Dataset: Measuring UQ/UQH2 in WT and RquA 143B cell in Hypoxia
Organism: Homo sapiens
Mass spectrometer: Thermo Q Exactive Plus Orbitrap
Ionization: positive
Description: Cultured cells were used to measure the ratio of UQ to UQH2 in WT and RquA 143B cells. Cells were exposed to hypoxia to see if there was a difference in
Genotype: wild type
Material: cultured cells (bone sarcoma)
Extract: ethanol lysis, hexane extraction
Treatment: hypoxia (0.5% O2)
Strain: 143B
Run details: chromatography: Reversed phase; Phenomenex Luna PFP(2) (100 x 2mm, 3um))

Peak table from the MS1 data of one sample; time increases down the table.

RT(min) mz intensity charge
4.41 711.440 5.0e4 -
4.41 818.614 5.6e4 -
4.41 624.599 4.3e4 1
4.41 726.473 3.9e4 1
4.42 642.650 4.8e4 -
4.42 694.454 5.7e4 1
4.42 649.399 1.3e5 1
4.42 788.902 5.2e4 -
4.43 837.622 7.3e4 -
4.43 650.647 4.4e4 -
4.43 664.457 5.3e4 -
4.43 654.554 4.0e4 -
4.44 627.629 8.5e4 -
4.44 764.517 3.8e4 -
4.44 891.709 4.4e4 -
4.44 663.454 1.7e5 -
4.44 635.524 9.7e4 -
4.44 874.644 5.6e4 -
4.44 680.477 5.0e4 -
4.44 712.541 4.7e4 -
4.44 689.605 3.8e4 -
4.44 789.898 3.7e4 -
4.44 625.574 7.9e4 -
4.44 897.738 5.3e4 -
4.44 609.325 5.0e4 -
4.44 898.766 4.8e4 -
4.44 739.842 3.9e4 -
4.44 696.560 3.8e4 -
4.45 694.559 9.0e4 -
4.45 731.556 5.9e4 -
4.45 948.769 4.4e4 -
4.45 857.590 4.0e4 -
4.45 620.489 4.0e4 -
4.45 864.654 1.5e5 -
4.45 723.560 8.8e4 -
4.45 634.510 8.3e4 -
4.45 831.575 6.7e4 -
4.45 646.627 5.6e4 -
4.45 841.629 1.4e5 -
4.45 615.405 7.1e4 -
